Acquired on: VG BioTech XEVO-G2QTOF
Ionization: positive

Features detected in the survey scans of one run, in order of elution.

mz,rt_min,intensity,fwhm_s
130.053,8.45,1.3e2,5
111.518,8.45,2.5e2,2
251.204,8.45,1.2e2,5
190.957,8.46,2.1e2,3
297.236,8.46,2.0e2,2
177.159,8.46,1.9e2,1
148.057,8.46,1.9e2,3
91.500,8.46,1.8e2,2
141.979,8.46,1.3e2,2
163.036,8.46,2.8e2,2
94.043,8.46,1.6e2,3
143.958,8.46,1.4e2,3
139.985,8.47,4.1e2,4
188.958,8.47,2.1e2,3
147.934,8.47,1.7e2,3
139.987,8.47,4.2e2,9
110.017,8.47,1.7e2,2
171.148,8.47,1.3e2,4
195.172,8.48,1.5e2,5
435.244,8.48,1.4e2,3
295.225,8.50,1.4e2,3
227.204,8.50,1.2e2,3
156.989,8.51,2.1e2,3
417.226,8.51,1.8e2,4
435.259,8.51,2.8e2,3
128.950,8.51,1.6e2,5
213.189,8.51,1.5e2,3
169.978,8.51,1.8e2,3
498.316,8.52,4.1e2,3
112.519,8.52,3.2e2,14
141.981,8.52,2.0e2,2
491.230,8.52,2.0e2,1
188.952,8.52,1.6e2,1
176.089,8.52,2.1e2,1
130.008,8.52,2.1e2,9
149.930,8.52,1.8e2,3
498.332,8.52,4.0e2,3
91.504,8.52,2.6e2,1
435.251,8.53,2.1e2,2
519.334,8.53,2.0e2,3
227.198,8.53,1.4e2,3
148.058,8.53,1.4e2,1
186.980,8.53,3.8e2,5
163.041,8.53,2.0e2,3
141.984,8.53,1.8e2,10
251.200,8.54,1.9e2,1
156.994,8.54,1.4e2,3
182.962,8.54,1.2e2,2
518.346,8.55,1.5e2,2
171.149,8.55,1.6e2,2
148.060,8.56,2.7e2,2
199.168,8.56,1.3e2,1
267.173,8.56,3.5e2,4
101.071,8.56,1.9e2,1
417.233,8.56,1.8e2,2
279.233,8.57,4.1e2,1
169.975,8.57,1.5e2,2
163.035,8.57,1.6e2,3
158.961,8.58,3.1e2,15
110.019,8.58,2.5e2,2
190.954,8.58,1.5e2,1
153.127,8.58,1.9e2,2
223.988,8.59,2.2e2,5
281.249,8.59,2.5e2,4
158.005,8.59,1.8e2,3
353.266,8.60,2.2e2,2
112.520,8.60,2.3e2,3
149.930,8.60,1.8e2,2
115.963,8.61,1.4e2,2
114.014,8.61,1.3e2,3
190.955,8.61,1.9e2,3
213.186,8.62,2.3e2,2
342.306,8.62,1.2e2,3
294.217,8.62,2.4e2,4
143.957,8.62,1.6e2,3
169.085,8.62,1.5e2,4
147.928,8.63,1.5e2,4
149.933,8.63,1.4e2,3
130.006,8.63,1.6e2,5
110.020,8.63,2.9e2,1
279.231,8.63,2.6e2,3
158.964,8.65,2.1e2,4
281.244,8.65,2.5e2,3
269.213,8.65,1.4e2,3
297.240,8.67,2.4e2,5
91.499,8.68,1.3e2,5
476.275,8.68,3.4e2,4
163.042,8.68,2.7e2,3
342.299,8.68,1.5e2,4
140.996,8.69,2.5e2,6
190.960,8.69,1.8e2,2
195.993,8.69,1.6e2,9
148.057,8.69,1.4e2,3
149.930,8.69,2.2e2,2
131.534,8.69,1.9e2,1
182.960,8.69,1.7e2,2
156.993,8.69,1.6e2,2
165.983,8.69,1.5e2,3
188.956,8.69,1.6e2,4
279.233,8.70,3.3e2,4
